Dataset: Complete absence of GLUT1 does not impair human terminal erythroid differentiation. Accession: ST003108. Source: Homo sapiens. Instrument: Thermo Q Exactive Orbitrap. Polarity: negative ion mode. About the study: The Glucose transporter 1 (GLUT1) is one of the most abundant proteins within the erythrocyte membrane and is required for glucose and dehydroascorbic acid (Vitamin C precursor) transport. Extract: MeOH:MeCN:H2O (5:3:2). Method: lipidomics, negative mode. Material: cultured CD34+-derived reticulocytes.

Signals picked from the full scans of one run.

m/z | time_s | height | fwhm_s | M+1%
162.0186 | 96 | 1.8e4 | 3 | -
270.2074 | 96 | 1.8e4 | 4 | -
348.0983 | 96 | 1.7e4 | 2 | -
183.0766 | 96 | 1.6e4 | 33 | -
745.1383 | 96 | 1.5e4 | 7 | -
258.9008 | 96 | 1.3e4 | 6 | -
253.1419 | 96 | 7.0e4 | 3 | -
320.2230 | 96 | 5.8e4 | 2 | -
271.1915 | 96 | 4.0e4 | 3 | -
236.1402 | 96 | 2.3e4 | 8 | -
218.9986 | 96 | 1.5e4 | 6 | -
239.1650 | 96 | 1.4e4 | 3 | -
177.8590 | 96 | 1.3e4 | 7 | -
267.0659 | 96 | 1.3e4 | 7 | -
289.1483 | 97 | 3.9e4 | 2 | -
497.2909 | 97 | 3.9e4 | 3 | 45
160.9344 | 97 | 3.4e4 | 9 | -
469.2440 | 97 | 2.9e4 | 2 | -
192.8556 | 97 | 2.3e4 | 8 | -
875.1445 | 97 | 2.0e4 | 6 | -
162.9388 | 97 | 1.6e4 | 7 | -
235.9609 | 97 | 1.5e4 | 6 | -
216.8534 | 97 | 1.5e4 | 7 | -
389.3091 | 97 | 1.5e4 | 6 | -
174.8600 | 97 | 1.3e4 | 6 | -
251.1284 | 97 | 1.0e4 | 4 | -
227.1648 | 97 | 1.4e5 | 3 | 13
513.3066 | 97 | 5.9e4 | 3 | -
866.5384 | 97 | 4.8e4 | 3 | 63
584.3016 | 97 | 2.6e4 | 3 | -
341.1505 | 97 | 2.6e4 | 2 | -
238.9126 | 97 | 2.1e4 | 7 | -
385.2593 | 97 | 1.4e4 | 5 | -
815.1781 | 97 | 1.3e4 | 4 | -
309.1529 | 97 | 5.8e4 | 3 | -
311.1321 | 97 | 5.5e4 | 2 | -
393.2282 | 97 | 4.8e4 | 2 | 33
469.2803 | 97 | 3.9e4 | 2 | -
237.1314 | 97 | 2.8e4 | 2 | -
194.0929 | 97 | 1.5e4 | 5 | -
161.8930 | 97 | 1.2e4 | 3 | -
295.1373 | 98 | 4.8e4 | 8 | -
539.2285 | 98 | 3.5e4 | 2 | -
373.2496 | 98 | 3.3e4 | 2 | -
359.0147 | 98 | 1.3e4 | 2 | -
267.2328 | 98 | 1.2e4 | 4 | -
209.1177 | 98 | 1.0e4 | 5 | -
418.9734 | 98 | 1.1e5 | 2 | -
345.2070 | 98 | 9.0e4 | 2 | -
375.2175 | 98 | 6.8e4 | 2 | 22
462.9634 | 98 | 6.3e4 | 2 | -
438.2133 | 98 | 6.2e4 | 2 | -
392.9766 | 98 | 4.6e4 | 2 | -
283.1548 | 98 | 3.9e4 | 2 | -
281.1432 | 98 | 3.7e4 | 2 | -
177.9672 | 98 | 2.1e4 | 30 | -
1175.1775 | 98 | 1.4e4 | 3 | -
205.0863 | 98 | 1.3e4 | 4 | -
346.1084 | 98 | 7.1e4 | 2 | -
341.1792 | 98 | 4.4e4 | 4 | -
279.1603 | 98 | 2.9e4 | 3 | -
237.9499 | 98 | 1.5e4 | 4 | -
355.1949 | 99 | 5.1e4 | 7 | -
171.0655 | 99 | 1.6e4 | 5 | -
515.3043 | 99 | 1.3e4 | 4 | -
1178.1760 | 99 | 1.1e4 | 4 | -
315.2538 | 99 | 1.0e4 | 5 | -
276.7031 | 99 | 4.5e4 | 6 | -
208.9496 | 99 | 3.8e4 | 45 | -
223.1699 | 99 | 2.2e4 | 2 | -
179.0552 | 99 | 1.9e4 | 47 | -
339.1630 | 99 | 1.5e4 | 6 | -
376.9873 | 99 | 1.3e4 | 7 | -
198.0877 | 99 | 1.2e4 | 8 | -
164.0707 | 99 | 1.2e4 | 4 | -
133.0394 | 99 | 1.2e4 | 6 | -
216.9917 | 99 | 1.2e4 | 6 | -
595.1203 | 99 | 9.9e3 | 3 | -
381.2283 | 100 | 6.6e4 | 2 | -
451.3066 | 100 | 3.4e4 | 3 | -
345.1559 | 100 | 3.3e4 | 2 | -
211.9287 | 100 | 1.5e4 | 6 | -
369.9248 | 100 | 1.3e4 | 2 | -
211.9187 | 100 | 1.9e4 | 26 | -
173.8814 | 100 | 1.9e4 | 8 | -
313.1810 | 101 | 1.8e5 | 2 | -
225.1492 | 101 | 4.0e4 | 16 | -
473.2182 | 101 | 1.3e5 | 4 | 30
481.2960 | 101 | 1.1e5 | 3 | -
277.2314 | 101 | 2.0e4 | 8 | -
156.0655 | 101 | 1.8e4 | 34 | -
234.1246 | 101 | 1.6e4 | 15 | -
223.0192 | 101 | 1.4e4 | 13 | -
162.0186 | 101 | 1.3e4 | 16 | -
277.1682 | 102 | 1.5e5 | 6 | -
495.1696 | 102 | 1.2e5 | 3 | -
221.1542 | 102 | 9.5e4 | 24 | -
238.9686 | 102 | 9.5e4 | 46 | -
516.2440 | 102 | 8.9e4 | 3 | -
335.2228 | 102 | 6.9e4 | 16 | -
435.1703 | 102 | 5.0e4 | 4 | -
367.2124 | 102 | 3.4e4 | 16 | -
594.3416 | 102 | 3.3e4 | 4 | -
176.9593 | 102 | 3.3e4 | 15 | -
203.0288 | 102 | 3.2e4 | 26 | -
373.0454 | 102 | 2.4e4 | 8 | -
146.0236 | 102 | 1.9e4 | 50 | -
135.8935 | 102 | 1.9e4 | 25 | -
172.1050 | 102 | 1.7e4 | 35 | -
230.9770 | 102 | 1.7e4 | 32 | -
222.9520 | 102 | 1.7e4 | 6 | -
175.9615 | 102 | 1.7e4 | 17 | -
141.0540 | 102 | 1.6e4 | 20 | -
242.0051 | 102 | 1.6e4 | 26 | -
270.2523 | 102 | 1.5e4 | 11 | -
493.2215 | 102 | 2.1e5 | 3 | -
511.1840 | 102 | 1.8e5 | 3 | -
485.2762 | 102 | 1.7e5 | 3 | -
555.2263 | 102 | 1.4e5 | 3 | -
191.9831 | 102 | 1.3e5 | 115 | -
509.2365 | 102 | 1.3e5 | 3 | -
489.2262 | 102 | 1.1e5 | 3 | -
483.2584 | 102 | 1.0e5 | 3 | -
217.0388 | 102 | 7.7e4 | 78 | -
487.2543 | 102 | 6.7e4 | 4 | -
490.2295 | 102 | 5.9e4 | 3 | -
421.2397 | 102 | 4.4e4 | 3 | -
241.0563 | 102 | 3.5e4 | 18 | -
968.1934 | 102 | 3.4e4 | 5 | -
283.0284 | 102 | 3.1e4 | 48 | -
145.0858 | 102 | 2.9e4 | 67 | -
138.0183 | 102 | 2.8e4 | 4 | -
202.9867 | 102 | 2.8e4 | 36 | -
1176.1777 | 102 | 2.7e4 | 5 | -
179.0704 | 102 | 2.6e4 | 67 | -
229.1083 | 102 | 2.4e4 | 11 | -
262.1549 | 102 | 2.4e4 | 9 | -
157.0608 | 102 | 2.3e4 | 30 | -
233.1823 | 102 | 2.1e4 | 3 | -
128.0340 | 102 | 2.1e4 | 40 | -
141.0909 | 102 | 2.1e4 | 75 | -
150.0549 | 102 | 2.1e4 | 33 | -
139.0752 | 102 | 1.9e4 | 11 | -
173.0810 | 102 | 1.9e4 | 27 | -
283.1370 | 103 | 1.8e5 | 3 | -
438.1559 | 103 | 9.5e4 | 4 | -
411.2378 | 103 | 6.2e4 | 2 | -
271.9405 | 103 | 3.2e4 | 34 | -
219.9770 | 103 | 3.2e4 | 43 | -
142.0191 | 103 | 3.2e4 | 94 | -
158.0811 | 103 | 2.7e4 | 12 | -
426.0219 | 103 | 2.7e4 | 7 | -
182.0086 | 103 | 2.3e4 | 51 | -
219.0067 | 103 | 2.2e4 | 44 | -
225.9262 | 103 | 2.1e4 | 46 | -
204.1136 | 103 | 2.0e4 | 33 | -
221.0663 | 103 | 2.0e4 | 27 | -
248.1402 | 103 | 1.8e4 | 44 | -
149.0596 | 103 | 1.8e4 | 33 | -
305.1754 | 103 | 1.8e4 | 5 | -
165.1023 | 103 | 1.7e4 | 40 | -
1115.2117 | 103 | 1.6e4 | 15 | -
152.0818 | 103 | 1.4e4 | 9 | -
456.2240 | 104 | 2.1e5 | 2 | -
289.1297 | 104 | 1.1e5 | 2 | -
236.9916 | 104 | 2.9e4 | 43 | -
192.1138 | 104 | 2.0e4 | 41 | -
187.0090 | 104 | 1.6e4 | 31 | -
222.1244 | 105 | 2.1e4 | 15 | -
185.0923 | 105 | 1.7e4 | 31 | -
279.1602 | 105 | 1.5e4 | 6 | -
221.1178 | 105 | 1.2e4 | 6 | -
197.0965 | 105 | 7.9e4 | 3 | -
409.2232 | 105 | 7.8e4 | 2 | -
758.0470 | 105 | 5.8e4 | 2 | -
267.1965 | 105 | 4.6e4 | 21 | -
277.1457 | 105 | 4.3e4 | 6 | -
855.0337 | 105 | 4.3e4 | 2 | -
337.2387 | 105 | 3.0e4 | 8 | -
309.1455 | 105 | 2.4e4 | 4 | -
202.0979 | 105 | 1.2e4 | 6 | -
133.0394 | 105 | 1.2e4 | 7 | -
719.3441 | 106 | 1.1e5 | 3 | 38
506.9892 | 106 | 5.4e4 | 2 | -
635.1406 | 106 | 5.2e4 | 2 | 29
323.1865 | 106 | 4.4e4 | 2 | -
392.9764 | 106 | 4.2e4 | 2 | -
534.9842 | 106 | 4.1e4 | 2 | -
316.9787 | 106 | 2.6e4 | 26 | -
166.0975 | 106 | 1.6e4 | 19 | -
278.1714 | 106 | 1.2e4 | 2 | -
156.8937 | 106 | 1.1e4 | 5 | -
216.9917 | 106 | 1.1e4 | 5 | -
137.0344 | 106 | 9.7e3 | 3 | -
214.1526 | 106 | 9.7e3 | 5 | -
659.3224 | 106 | 2.4e4 | 2 | -
722.3182 | 106 | 2.2e4 | 2 | -
876.1450 | 106 | 1.6e4 | 11 | -
372.1484 | 106 | 1.3e4 | 2 | -
261.1496 | 107 | 1.1e5 | 3 | -
